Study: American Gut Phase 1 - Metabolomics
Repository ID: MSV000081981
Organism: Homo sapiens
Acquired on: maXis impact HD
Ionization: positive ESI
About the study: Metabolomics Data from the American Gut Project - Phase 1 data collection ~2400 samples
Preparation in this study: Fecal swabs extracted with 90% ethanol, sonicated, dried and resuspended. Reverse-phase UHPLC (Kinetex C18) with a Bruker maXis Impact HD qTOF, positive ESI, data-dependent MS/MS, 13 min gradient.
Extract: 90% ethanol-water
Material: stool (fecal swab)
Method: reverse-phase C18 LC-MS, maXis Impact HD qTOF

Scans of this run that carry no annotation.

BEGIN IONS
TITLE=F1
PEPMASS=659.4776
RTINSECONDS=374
89.0592 5
133.0852 6
227.2009 100
228.2040 16
641.4460 9
659.4789 14
END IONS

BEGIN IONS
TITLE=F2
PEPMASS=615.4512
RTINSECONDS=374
89.0594 4
133.0861 6
227.2008 100
228.2041 18
597.4226 16
598.4240 5
615.4509 17
END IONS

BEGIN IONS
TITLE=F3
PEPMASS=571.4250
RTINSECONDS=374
133.0858 4
227.2006 100
228.2042 18
553.3941 14
554.3989 4
571.4244 7
END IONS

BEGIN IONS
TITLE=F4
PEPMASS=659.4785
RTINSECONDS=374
89.0590 5
133.0852 6
227.2008 100
228.2039 17
641.4462 9
659.4780 15
END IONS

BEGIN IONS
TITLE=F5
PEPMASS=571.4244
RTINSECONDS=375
133.0854 4
227.2008 100
228.2040 16
553.3945 19
554.3986 5
571.4247 12
END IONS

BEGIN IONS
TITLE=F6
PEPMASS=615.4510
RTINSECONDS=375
133.0855 5
227.2007 100
228.2040 15
597.4211 11
598.4246 4
615.4512 12
END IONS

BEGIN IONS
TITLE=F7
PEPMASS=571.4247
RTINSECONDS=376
133.0857 4
227.2006 100
228.2038 17
553.3956 14
554.3999 4
571.4252 8
END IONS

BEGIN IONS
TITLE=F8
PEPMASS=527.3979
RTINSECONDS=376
227.2008 100
228.2039 16
509.3685 15
510.3712 4
527.3975 5
END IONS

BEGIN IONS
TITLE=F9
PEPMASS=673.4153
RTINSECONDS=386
89.0601 4
133.0847 7
199.1709 4
227.1984 6
283.2825 4
309.2752 5
375.2224 6
375.2491 4
617.4001 5
670.3660 6
671.1613 3
671.3049 4
671.4332 79
673.4193 100
END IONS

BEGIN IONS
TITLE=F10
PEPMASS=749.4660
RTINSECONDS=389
87.0454 3
89.0588 5
143.1022 4
171.1382 7
227.1973 4
306.2740 3
633.3748 3
711.4547 3
719.4085 3
746.4692 4
747.0991 3
747.4058 3
747.5552 3
749.4664 100
END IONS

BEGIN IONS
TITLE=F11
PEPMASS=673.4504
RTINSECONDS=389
89.0584 4
101.0568 3
177.1093 6
263.1589 3
309.2783 4
326.2799 3
361.2339 3
383.2507 3
635.4677 4
656.0155 3
670.4648 4
670.5301 5
671.4434 7
673.4501 100
END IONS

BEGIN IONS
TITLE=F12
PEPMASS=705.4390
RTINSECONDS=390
171.1390 7
172.1429 6
199.1403 6
227.2015 11
283.2371 4
343.2653 3
559.3384 4
568.0204 3
589.3632 3
661.3842 3
702.2910 3
703.3376 3
703.4350 10
705.4369 100
END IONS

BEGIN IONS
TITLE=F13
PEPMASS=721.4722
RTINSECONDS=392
159.1149 6
242.2201 8
283.2414 7
483.3103 6
485.2830 8
603.3480 7
605.3393 12
643.3721 10
665.3457 13
717.4732 9
718.4780 18
719.4981 42
719.9701 7
721.4714 100
END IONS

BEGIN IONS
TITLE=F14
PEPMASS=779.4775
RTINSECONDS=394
227.2012 4
228.2056 3
229.2060 2
232.1304 1
416.7623 1
603.3509 1
665.3684 1
775.4779 7
775.5286 4
776.4781 5
776.5327 2
777.4988 11
777.9611 2
779.4793 100
END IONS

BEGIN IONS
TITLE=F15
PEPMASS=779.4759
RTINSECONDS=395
225.1846 1
227.1992 4
228.2024 4
242.2847 1
325.2686 1
579.3073 1
775.3698 1
775.4802 4
775.5279 6
776.4941 5
777.3940 1
777.4922 4
777.7290 1
779.4780 100
END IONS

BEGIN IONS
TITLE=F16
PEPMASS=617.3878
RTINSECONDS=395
245.9371 24
247.9328 27
267.9389 20
269.9362 22
287.9496 28
289.9441 18
393.9671 28
413.9785 20
455.9917 18
475.9977 19
477.9874 23
540.0060 54
558.0197 28
617.3854 100
END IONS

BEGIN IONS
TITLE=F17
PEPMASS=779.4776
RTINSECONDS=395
133.0870 1
227.2011 6
228.2029 3
319.1778 1
325.2743 1
337.2426 1
579.2925 2
723.3968 1
733.4745 1
775.5232 6
776.5309 3
777.4219 1
777.4932 4
779.4772 100
END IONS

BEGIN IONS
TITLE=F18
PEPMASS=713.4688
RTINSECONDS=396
89.0584 5
205.1042 5
227.2006 100
228.2033 19
325.2742 8
711.4196 8
END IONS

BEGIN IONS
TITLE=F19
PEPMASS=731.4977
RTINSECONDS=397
89.0593 6
133.0852 7
227.2010 100
228.2044 22
689.4409 5
731.4910 26
END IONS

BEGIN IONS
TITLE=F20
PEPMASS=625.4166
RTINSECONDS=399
227.2009 21
245.9364 4
540.0052 9
558.0208 4
622.0291 100
623.0334 27
END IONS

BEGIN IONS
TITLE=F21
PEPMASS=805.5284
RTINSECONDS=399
133.0833 5
177.1109 2
185.1209 3
308.2802 2
309.2652 3
356.7229 2
509.3251 2
691.4169 2
801.5816 3
802.5482 2
802.9916 2
803.4890 3
803.5819 3
805.5291 100
END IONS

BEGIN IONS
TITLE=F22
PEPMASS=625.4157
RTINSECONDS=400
227.1999 24
245.9377 4
540.0059 8
622.0286 100
623.0334 28
END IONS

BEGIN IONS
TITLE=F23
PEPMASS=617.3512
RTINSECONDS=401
227.9255 15
245.9370 32
267.9386 16
269.9378 16
287.9457 14
309.9493 15
331.9542 14
393.9731 20
413.9764 17
475.9959 17
477.9903 20
540.0100 36
558.0113 14
617.3526 100
END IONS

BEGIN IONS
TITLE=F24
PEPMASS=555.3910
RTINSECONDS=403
227.2001 100
228.2034 11
255.2319 8
555.3897 19
END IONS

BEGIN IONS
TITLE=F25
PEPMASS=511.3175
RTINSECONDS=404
89.0587 5
133.0858 6
227.2006 100
228.2043 16
255.2316 54
256.2348 8
465.3433 8
511.3191 83
END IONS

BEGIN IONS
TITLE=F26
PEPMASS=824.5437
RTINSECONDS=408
255.2327 2
256.2370 2
595.3304 2
820.5907 2
824.5438 100
END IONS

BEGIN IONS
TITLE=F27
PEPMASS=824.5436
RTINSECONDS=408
255.2311 2
256.2365 1
595.3306 1
820.5943 2
824.5445 100
END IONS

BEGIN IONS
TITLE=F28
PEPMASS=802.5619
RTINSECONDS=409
89.0589 5
133.0860 8
255.2319 100
256.2357 19
802.5637 8
END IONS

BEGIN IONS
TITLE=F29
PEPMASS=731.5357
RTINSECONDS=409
89.0592 5
133.0857 5
255.2321 100
256.2356 17
713.5066 6
731.5338 16
END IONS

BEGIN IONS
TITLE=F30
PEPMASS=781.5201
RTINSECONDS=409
779.5140 100
781.5209 11
END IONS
